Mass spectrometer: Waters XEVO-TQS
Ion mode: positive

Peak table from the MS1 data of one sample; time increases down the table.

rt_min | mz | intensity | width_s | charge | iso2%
6.73 | 249.210 | 3.6e6 | 14 | - | -
6.73 | 344.298 | 3.4e6 | 9 | - | -
6.73 | 209.252 | 3.3e6 | 17 | - | -
6.73 | 228.975 | 3.2e6 | 8 | - | -
6.73 | 183.637 | 3.2e6 | 14 | - | -
6.73 | 344.363 | 3.1e6 | 10 | - | -
6.73 | 141.691 | 2.8e6 | 12 | - | -
6.75 | 344.106 | 4.8e6 | 7 | - | -
6.75 | 249.082 | 4.3e6 | 21 | - | -
6.75 | 178.834 | 4.2e6 | 24 | - | -
6.75 | 158.533 | 3.7e6 | 20 | - | -
6.75 | 156.420 | 3.7e6 | 58 | - | -
6.75 | 161.095 | 3.6e6 | 18 | - | -
6.75 | 116.074 | 3.5e6 | 40 | - | -
6.75 | 177.169 | 3.1e6 | 5 | - | -
6.77 | 372.280 | 5.2e6 | 4 | - | -
6.77 | 178.706 | 4.5e6 | 8 | - | -
6.77 | 372.216 | 4.5e6 | 7 | - | -
6.77 | 248.826 | 4.5e6 | 18 | - | -
6.77 | 179.218 | 4.1e6 | 27 | - | -
6.77 | 98.206 | 3.7e6 | 17 | - | -
6.77 | 198.045 | 3.4e6 | 8 | - | -
6.77 | 120.621 | 3.4e6 | 39 | - | -
6.77 | 55.552 | 3.1e6 | 22 | - | -
6.77 | 73.934 | 3.1e6 | 10 | - | -
6.77 | 371.959 | 3.0e6 | 5 | - | -
6.77 | 343.978 | 2.8e6 | 4 | - | -
6.77 | 239.028 | 2.5e6 | 6 | - | -
6.78 | 560.197 | 7.3e6 | 7 | - | -
6.78 | 560.581 | 6.5e6 | 5 | - | -
6.78 | 560.133 | 6.4e6 | 5 | - | -
6.78 | 560.389 | 6.3e6 | 4 | - | -
6.78 | 559.941 | 6.2e6 | 4 | - | -
6.78 | 560.261 | 5.9e6 | 7 | - | -
6.78 | 560.517 | 5.8e6 | 5 | - | -
6.78 | 560.069 | 5.7e6 | 5 | - | -
6.78 | 358.193 | 5.3e6 | 5 | - | -
6.78 | 358.257 | 5.2e6 | 4 | - | -
6.78 | 357.937 | 5.2e6 | 5 | - | -
6.78 | 180.435 | 4.4e6 | 141 | - | -
6.78 | 358.001 | 4.2e6 | 4 | - | -
6.78 | 158.661 | 4.0e6 | 37 | - | -
6.78 | 121.710 | 3.4e6 | 4 | - | -
6.78 | 174.287 | 3.3e6 | 13 | - | -
6.78 | 173.647 | 3.2e6 | 13 | - | -
6.78 | 559.813 | 3.1e6 | 4 | - | -
6.78 | 174.095 | 3.0e6 | 6 | - | -
6.78 | 209.444 | 2.5e6 | 12 | - | -
6.80 | 140.986 | 4.3e6 | 18 | - | -
6.80 | 148.927 | 3.8e6 | 16 | - | -
6.80 | 161.031 | 3.6e6 | 9 | - | -
6.80 | 142.011 | 3.1e6 | 11 | - | -
6.80 | 173.967 | 2.9e6 | 10 | - | -
6.82 | 179.346 | 3.8e6 | 18 | - | -
6.82 | 148.671 | 3.8e6 | 5 | - | -
6.82 | 239.093 | 3.2e6 | 16 | - | -
6.82 | 278.602 | 3.1e6 | 20 | - | -
6.82 | 183.124 | 2.9e6 | 11 | - | -
6.82 | 199.454 | 2.8e6 | 9 | - | -
6.83 | 158.405 | 4.0e6 | 29 | - | -
6.83 | 178.001 | 3.3e6 | 12 | - | -
6.83 | 148.799 | 2.9e6 | 8 | - | -
6.85 | 148.863 | 4.1e6 | 21 | - | -
6.85 | 157.381 | 3.5e6 | 25 | - | -
6.85 | 200.094 | 3.5e6 | 11 | - | -
6.85 | 148.991 | 3.3e6 | 12 | - | -
6.85 | 148.735 | 3.2e6 | 15 | - | -
6.87 | 86.806 | 4.9e6 | 5 | - | -
6.87 | 142.651 | 4.6e6 | 31 | - | -
6.87 | 179.282 | 4.3e6 | 23 | - | -
6.87 | 198.878 | 3.7e6 | 58 | - | -
6.87 | 116.266 | 2.6e6 | 10 | - | -
6.87 | 146.622 | 2.4e6 | 10 | - | -
6.88 | 521.206 | 7.7e6 | 4 | - | -
6.88 | 97.694 | 4.3e6 | 30 | - | -
6.88 | 159.302 | 2.9e6 | 12 | - | -
6.88 | 149.248 | 2.8e6 | 11 | - | -
6.88 | 160.903 | 2.7e6 | 11 | - | -
6.88 | 133.814 | 2.7e6 | 6 | - | -
6.88 | 98.591 | 2.3e6 | 10 | - | -
6.90 | 521.462 | 7.5e6 | 4 | - | -
6.90 | 521.590 | 7.5e6 | 4 | - | -
6.90 | 519.734 | 6.7e6 | 6 | - | -
6.90 | 123.631 | 3.8e6 | 16 | - | -
6.90 | 173.903 | 3.5e6 | 31 | - | -
6.90 | 146.750 | 3.5e6 | 6 | - | -
6.90 | 124.784 | 3.2e6 | 16 | - | -
6.90 | 123.759 | 3.1e6 | 20 | - | -
6.90 | 181.523 | 2.9e6 | 5 | - | -
6.90 | 122.350 | 2.9e6 | 5 | - | -
6.90 | 147.134 | 2.6e6 | 9 | - | -
6.92 | 167.307 | 4.1e6 | 19 | - | -
6.92 | 140.474 | 3.5e6 | 57 | - | -
6.92 | 145.341 | 3.2e6 | 11 | - | -
6.92 | 146.942 | 2.9e6 | 8 | - | -
6.92 | 124.720 | 2.7e6 | 14 | - | -
6.92 | 158.469 | 2.6e6 | 8 | - | -
6.93 | 205.153 | 3.2e6 | 20 | - | -
6.93 | 174.159 | 2.8e6 | 11 | - | -
6.95 | 87.319 | 4.1e6 | 20 | - | -
6.95 | 98.142 | 3.7e6 | 27 | - | -
6.95 | 605.782 | 3.4e6 | 8 | - | -
6.95 | 143.228 | 3.4e6 | 30 | - | -
6.95 | 609.431 | 2.9e6 | 6 | - | -
6.95 | 174.095 | 2.6e6 | 8 | - | -
6.95 | 176.913 | 2.6e6 | 8 | - | -
6.97 | 278.666 | 4.8e6 | 102 | - | -
6.97 | 134.134 | 4.4e6 | 9 | - | -
6.97 | 198.942 | 4.2e6 | 20 | - | -
6.97 | 158.533 | 3.7e6 | 31 | - | -
6.97 | 121.262 | 3.5e6 | 19 | - | -
6.97 | 609.239 | 2.9e6 | 8 | - | -
6.97 | 138.489 | 2.8e6 | 10 | - | -
6.98 | 56.129 | 5.0e6 | 108 | - | -
6.98 | 142.715 | 3.8e6 | 40 | - | -
6.98 | 128.883 | 3.5e6 | 15 | - | -
6.98 | 177.041 | 3.5e6 | 8 | - | -
6.98 | 200.222 | 3.0e6 | 11 | - | -
6.98 | 171.277 | 2.8e6 | 7 | - | -
7.00 | 388.095 | 5.5e6 | 13 | - | -
7.00 | 388.031 | 4.2e6 | 9 | - | -
7.00 | 73.934 | 3.5e6 | 17 | - | -
7.00 | 159.238 | 3.3e6 | 23 | - | -
7.00 | 116.907 | 3.0e6 | 9 | - | -
7.00 | 293.137 | 2.9e6 | 13 | - | -
7.00 | 177.297 | 2.5e6 | 7 | - | -
7.02 | 388.415 | 5.4e6 | 8 | - | -
7.02 | 388.159 | 4.3e6 | 14 | - | -
7.02 | 166.730 | 3.7e6 | 31 | - | -
7.02 | 387.903 | 3.6e6 | 6 | - | -
7.02 | 387.967 | 3.4e6 | 6 | - | -
7.02 | 388.351 | 3.4e6 | 6 | - | -
7.02 | 164.425 | 2.5e6 | 19 | - | -
7.03 | 402.501 | 6.5e6 | 6 | - | -
7.03 | 141.883 | 3.9e6 | 13 | - | -
7.03 | 97.758 | 3.3e6 | 33 | - | -
7.03 | 152.962 | 2.8e6 | 8 | - | -
7.03 | 141.114 | 2.5e6 | 20 | - | -
7.03 | 170.765 | 2.4e6 | 8 | - | -
7.03 | 198.109 | 2.4e6 | 7 | - | -
7.03 | 182.996 | 2.3e6 | 7 | - | -
7.05 | 402.181 | 7.8e6 | 5 | - | -
7.05 | 402.309 | 7.7e6 | 4 | - | -
7.05 | 401.861 | 7.5e6 | 4 | - | -
7.05 | 402.245 | 6.9e6 | 5 | - | -
7.05 | 402.117 | 6.9e6 | 5 | - | -
7.05 | 402.437 | 6.4e6 | 4 | - | -
7.05 | 402.373 | 6.2e6 | 7 | - | -
7.05 | 401.925 | 5.4e6 | 7 | - | -
7.05 | 401.797 | 4.8e6 | 4 | - | -
7.05 | 174.287 | 3.4e6 | 14 | - | -
7.05 | 199.326 | 3.4e6 | 21 | - | -
7.05 | 415.883 | 3.3e6 | 4 | - | -
7.05 | 416.075 | 3.2e6 | 9 | - | -
7.05 | 198.686 | 3.0e6 | 11 | - | -
7.05 | 416.011 | 2.7e6 | 5 | - | -
7.05 | 146.878 | 2.6e6 | 13 | - | -
7.05 | 152.898 | 2.5e6 | 13 | - | -
7.07 | 565.319 | 7.9e6 | 5 | - | -
7.07 | 565.191 | 7.6e6 | 5 | - | -
7.07 | 565.511 | 6.4e6 | 4 | - | -
7.07 | 173.583 | 3.8e6 | 94 | - | -
7.07 | 129.011 | 3.4e6 | 13 | - | -
7.07 | 183.188 | 2.9e6 | 20 | - | -
7.07 | 183.060 | 2.5e6 | 8 | - | -
7.08 | 565.447 | 7.4e6 | 5 | - | -
7.08 | 565.255 | 7.2e6 | 5 | - | -
7.08 | 565.639 | 5.7e6 | 7 | - | -
7.08 | 199.966 | 4.1e6 | 29 | - | -
7.08 | 142.972 | 4.0e6 | 48 | - | -
7.08 | 198.750 | 3.4e6 | 13 | - | -
7.08 | 173.967 | 3.4e6 | 18 | - | -
7.08 | 199.838 | 3.1e6 | 30 | - | -
7.08 | 176.977 | 2.9e6 | 10 | - | -
7.08 | 97.630 | 2.7e6 | 8 | - | -
7.10 | 178.257 | 4.0e6 | 10 | - | -
7.10 | 605.654 | 3.6e6 | 11 | - | -
7.10 | 122.350 | 3.4e6 | 11 | - | -
7.10 | 183.637 | 3.1e6 | 12 | - | -
7.12 | 181.523 | 4.3e6 | 11 | - | -
7.12 | 160.903 | 3.7e6 | 7 | - | -
7.12 | 55.616 | 3.3e6 | 25 | - | -
7.12 | 129.331 | 3.3e6 | 9 | - | -
7.12 | 129.203 | 2.9e6 | 12 | - | -
7.12 | 161.095 | 2.9e6 | 4 | - | -
7.12 | 219.113 | 2.7e6 | 11 | - | -
7.13 | 648.549 | 7.8e6 | 4 | - | -
7.13 | 648.164 | 7.6e6 | 4 | - | -
7.13 | 648.037 | 7.3e6 | 5 | - | -
7.13 | 647.972 | 6.7e6 | 6 | - | -
7.13 | 647.908 | 6.0e6 | 4 | - | -
7.13 | 648.741 | 5.3e6 | 5 | - | -
7.13 | 648.677 | 5.2e6 | 4 | - | -
7.13 | 158.661 | 4.2e6 | 33 | - | -
7.13 | 648.805 | 4.1e6 | 5 | - | -
7.13 | 648.869 | 4.1e6 | 5 | - | -
7.13 | 199.710 | 3.4e6 | 9 | - | -
7.13 | 140.858 | 2.8e6 | 9 | - | -
7.13 | 140.986 | 2.8e6 | 11 | - | -
7.13 | 133.878 | 2.4e6 | 7 | - | -
7.15 | 199.198 | 4.9e6 | 11 | - | -
7.15 | 97.950 | 4.5e6 | 43 | - | -
7.15 | 158.341 | 3.8e6 | 23 | - | -
7.15 | 134.006 | 3.0e6 | 9 | - | -
7.15 | 174.415 | 2.5e6 | 9 | - | -
7.17 | 128.434 | 6.2e6 | 50 | - | -
7.17 | 87.191 | 4.4e6 | 11 | - | -
7.17 | 87.255 | 3.8e6 | 11 | - | -
7.17 | 198.237 | 2.7e6 | 8 | - | -
7.17 | 116.010 | 2.6e6 | 6 | - | -
7.18 | 117.547 | 4.4e6 | 92 | - | -
7.18 | 161.287 | 3.7e6 | 24 | - | -
7.18 | 128.498 | 3.6e6 | 28 | - | -
7.18 | 177.873 | 3.1e6 | 8 | - | -
7.18 | 172.622 | 2.7e6 | 6 | - | -
7.18 | 166.602 | 2.7e6 | 8 | - | -
7.20 | 184.405 | 3.9e6 | 30 | - | -
7.20 | 178.001 | 3.2e6 | 4 | - | -
7.20 | 98.911 | 2.9e6 | 6 | - | -
7.20 | 98.014 | 2.7e6 | 8 | - | -
7.22 | 138.553 | 6.5e6 | 32 | - | -
7.22 | 56.001 | 5.5e6 | 110 | - | -
7.22 | 149.055 | 4.6e6 | 9 | - | -
7.22 | 158.469 | 3.8e6 | 24 | - | -
7.22 | 171.213 | 3.2e6 | 7 | - | -
7.22 | 195.292 | 3.2e6 | 8 | - | -
7.24 | 609.431 | 7.5e6 | 6 | - | -
7.24 | 609.495 | 7.4e6 | 8 | - | -
7.24 | 607.766 | 5.3e6 | 4 | - | -
7.24 | 609.815 | 4.5e6 | 4 | - | -
7.24 | 609.751 | 4.3e6 | 9 | - | -
7.24 | 194.907 | 3.7e6 | 10 | - | -
7.24 | 121.646 | 3.7e6 | 14 | - | -
7.24 | 134.070 | 3.6e6 | 25 | - | -
7.24 | 128.562 | 3.5e6 | 24 | - | -
7.24 | 97.822 | 3.3e6 | 26 | - | -
7.24 | 198.750 | 3.1e6 | 5 | - | -
7.25 | 609.239 | 7.8e6 | 8 | - | -
7.25 | 609.623 | 7.2e6 | 6 | - | -
7.25 | 609.687 | 6.0e6 | 7 | - | -
7.25 | 146.686 | 3.8e6 | 15 | - | -
7.25 | 610.007 | 3.6e6 | 6 | - | -
7.25 | 97.053 | 2.9e6 | 8 | - | -
7.27 | 227.758 | 4.8e6 | 12 | - | -
7.27 | 143.804 | 4.1e6 | 11 | - | -
7.27 | 432.274 | 3.4e6 | 4 | - | -
7.27 | 432.338 | 3.2e6 | 4 | - | -
7.27 | 227.822 | 3.1e6 | 10 | - | -
7.27 | 138.489 | 3.0e6 | 13 | - | -
7.29 | 445.848 | 6.8e6 | 5 | - | -
7.29 | 692.083 | 6.5e6 | 7 | - | -
7.29 | 446.616 | 6.4e6 | 4 | - | -
7.29 | 445.784 | 6.1e6 | 8 | - | -
7.29 | 446.744 | 4.8e6 | 4 | - | -
7.29 | 86.806 | 4.0e6 | 17 | - | -
7.29 | 86.742 | 3.8e6 | 16 | - | -
7.29 | 692.980 | 3.5e6 | 4 | - | -
7.29 | 140.794 | 3.4e6 | 25 | - | -
7.29 | 160.839 | 3.3e6 | 30 | - | -
7.29 | 432.466 | 2.9e6 | 13 | - | -
7.29 | 124.976 | 2.8e6 | 10 | - | -
7.29 | 146.942 | 2.5e6 | 9 | - | -
7.29 | 117.099 | 2.4e6 | 5 | - | -
7.30 | 692.147 | 7.3e6 | 5 | - | -
7.30 | 692.019 | 7.0e6 | 5 | - | -
7.30 | 692.532 | 6.8e6 | 4 | - | -
7.30 | 692.468 | 6.2e6 | 6 | - | -
7.30 | 692.596 | 6.0e6 | 5 | - | -
7.30 | 691.955 | 5.6e6 | 5 | - | -
7.30 | 156.484 | 5.4e6 | 106 | - | -
7.30 | 183.893 | 4.8e6 | 45 | - | -
7.30 | 87.063 | 4.2e6 | 13 | - | -
7.30 | 124.208 | 3.2e6 | 15 | - | -
7.30 | 159.302 | 2.8e6 | 8 | - | -
7.32 | 123.759 | 4.2e6 | 25 | - | -
7.32 | 123.823 | 3.9e6 | 25 | - | -
7.32 | 142.780 | 3.9e6 | 68 | - | -
7.32 | 98.142 | 3.2e6 | 6 | - | -
7.32 | 123.631 | 3.0e6 | 18 | - | -
7.32 | 195.035 | 2.4e6 | 10 | - | -
7.34 | 122.094 | 4.4e6 | 61 | - | -
7.34 | 176.913 | 4.4e6 | 15 | - | -
7.34 | 166.282 | 4.3e6 | 26 | - | -
7.34 | 167.051 | 4.0e6 | 20 | - | -
7.34 | 161.159 | 3.9e6 | 14 | - | -
7.34 | 170.957 | 3.7e6 | 9 | - | -
7.34 | 116.010 | 3.6e6 | 11 | - | -
7.34 | 124.015 | 3.6e6 | 12 | - | -
7.34 | 200.286 | 3.2e6 | 13 | - | -
7.34 | 120.685 | 3.1e6 | 28 | - | -
7.35 | 55.809 | 5.1e6 | 113 | - | -
7.35 | 111.399 | 4.8e6 | 15 | - | -
7.35 | 173.903 | 3.1e6 | 8 | - | -
7.37 | 189.016 | 5.8e6 | 70 | - | -
7.39 | 167.243 | 5.3e6 | 39 | - | -
7.39 | 122.030 | 4.7e6 | 48 | - | -
7.39 | 177.105 | 4.2e6 | 18 | - | -
7.39 | 177.041 | 3.0e6 | 6 | - | -
7.39 | 120.813 | 3.0e6 | 16 | - | -
7.39 | 327.202 | 3.0e6 | 6 | - | -
7.39 | 322.144 | 2.9e6 | 9 | - | -
7.39 | 116.138 | 2.7e6 | 13 | - | -
7.40 | 653.222 | 6.7e6 | 5 | - | -
7.40 | 653.350 | 6.5e6 | 4 | - | -
7.40 | 653.286 | 6.3e6 | 5 | - | -
7.40 | 653.542 | 5.6e6 | 4 | - | -
7.40 | 157.317 | 4.5e6 | 66 | - | -
7.40 | 158.405 | 3.3e6 | 7 | - | -
7.40 | 141.114 | 3.3e6 | 9 | - | -
7.40 | 146.878 | 3.0e6 | 23 | - | -
7.42 | 110.631 | 4.3e6 | 13 | - | -
7.42 | 158.341 | 4.2e6 | 15 | - | -
7.42 | 153.026 | 4.0e6 | 28 | - | -
7.42 | 73.998 | 3.7e6 | 9 | - | -
7.42 | 134.134 | 3.6e6 | 11 | - | -
7.42 | 152.770 | 3.5e6 | 14 | - | -
7.42 | 171.149 | 3.4e6 | 9 | - | -
7.42 | 174.095 | 3.2e6 | 15 | - | -
7.42 | 133.878 | 3.1e6 | 8 | - | -
7.44 | 212.325 | 6.4e6 | 13 | - | -
7.44 | 145.213 | 5.5e6 | 81 | - | -
7.44 | 211.749 | 5.0e6 | 16 | - | -
7.44 | 143.100 | 4.0e6 | 23 | - | -
7.44 | 177.937 | 3.1e6 | 12 | - | -
7.44 | 198.109 | 2.8e6 | 10 | - | -
7.44 | 217.128 | 2.4e6 | 10 | - | -
7.45 | 317.213 | 7.7e6 | 6 | - | -
7.45 | 212.133 | 7.4e6 | 16 | - | -
7.45 | 211.941 | 6.2e6 | 29 | - | -
7.45 | 317.021 | 6.2e6 | 6 | - | -
7.45 | 188.888 | 5.5e6 | 81 | - | -
7.45 | 317.341 | 5.0e6 | 6 | - | -
7.45 | 315.613 | 4.8e6 | 5 | - | -
7.45 | 317.469 | 4.8e6 | 4 | - | -
7.45 | 183.060 | 4.7e6 | 38 | - | -
7.45 | 198.942 | 4.4e6 | 16 | - | -
7.45 | 98.014 | 3.7e6 | 10 | - | -
7.45 | 73.934 | 3.3e6 | 6 | - | -
7.45 | 98.847 | 3.2e6 | 26 | - | -
7.45 | 129.843 | 3.1e6 | 10 | - | -
7.45 | 147.006 | 3.1e6 | 9 | - | -
7.47 | 212.197 | 7.5e6 | 25 | - | -
7.47 | 317.085 | 7.2e6 | 7 | - | -
7.47 | 317.149 | 6.5e6 | 8 | - | -
7.47 | 316.893 | 6.5e6 | 5 | - | -
7.47 | 317.277 | 6.4e6 | 6 | - | -
7.47 | 212.390 | 6.3e6 | 27 | - | -
7.47 | 212.454 | 6.1e6 | 24 | - | -
7.47 | 211.877 | 5.9e6 | 15 | - | -
7.47 | 316.829 | 5.8e6 | 6 | - | -
7.47 | 316.957 | 5.6e6 | 5 | - | -
7.47 | 317.405 | 5.1e6 | 4 | - | -
7.47 | 127.602 | 5.1e6 | 113 | - | -
7.47 | 189.528 | 4.5e6 | 37 | - | -
7.47 | 183.252 | 3.7e6 | 14 | - | -
7.47 | 146.750 | 3.4e6 | 13 | - | -
7.47 | 183.573 | 3.4e6 | 8 | - | -
7.47 | 115.946 | 3.2e6 | 5 | - | -
7.47 | 165.578 | 3.1e6 | 12 | - | -
7.47 | 153.218 | 3.1e6 | 21 | - | -
7.47 | 149.120 | 3.0e6 | 7 | - | -
7.49 | 490.666 | 7.1e6 | 4 | - | -
7.49 | 182.612 | 6.7e6 | 34 | - | -
7.49 | 490.730 | 6.6e6 | 5 | - | -
7.49 | 189.080 | 6.3e6 | 32 | - | -
7.49 | 490.794 | 5.4e6 | 4 | - | -
7.49 | 211.813 | 5.0e6 | 27 | - | -
7.49 | 158.790 | 4.5e6 | 18 | - | -
7.49 | 199.134 | 4.1e6 | 29 | - | -
7.49 | 143.932 | 3.9e6 | 6 | - | -
7.49 | 147.070 | 3.9e6 | 13 | - | -
7.49 | 171.213 | 3.3e6 | 9 | - | -
7.49 | 159.302 | 2.9e6 | 12 | - | -
7.50 | 212.069 | 6.3e6 | 24 | - | -
7.50 | 189.400 | 5.7e6 | 50 | - | -
7.50 | 145.277 | 5.5e6 | 113 | - | -
7.50 | 152.962 | 3.4e6 | 15 | - | -
7.50 | 97.758 | 3.2e6 | 10 | - | -
7.52 | 212.005 | 7.6e6 | 19 | - | -
7.52 | 183.188 | 5.2e6 | 26 | - | -
7.52 | 183.381 | 3.4e6 | 10 | - | -
7.52 | 171.085 | 3.1e6 | 19 | - | -
7.52 | 228.463 | 2.8e6 | 9 | - | -
7.52 | 150.592 | 2.7e6 | 15 | - | -
7.54 | 697.077 | 5.6e6 | 4 | - | -
7.54 | 183.316 | 5.2e6 | 23 | - | -
7.54 | 183.124 | 5.1e6 | 40 | - | -
7.54 | 199.070 | 5.0e6 | 88 | - | -
7.54 | 145.341 | 4.6e6 | 15 | - | -
7.54 | 188.696 | 4.5e6 | 37 | - | -
7.54 | 212.518 | 3.9e6 | 13 | - | -
7.54 | 73.613 | 3.2e6 | 7 | - | -
7.54 | 153.090 | 3.1e6 | 17 | - | -
7.55 | 696.693 | 7.1e6 | 4 | - | -
7.55 | 695.989 | 7.0e6 | 5 | - | -
7.55 | 695.925 | 5.7e6 | 4 | - | -
7.55 | 279.434 | 4.8e6 | 55 | - | -
7.55 | 696.885 | 4.6e6 | 4 | - | -
7.55 | 199.902 | 3.7e6 | 13 | - | -
7.55 | 144.381 | 3.2e6 | 8 | - | -
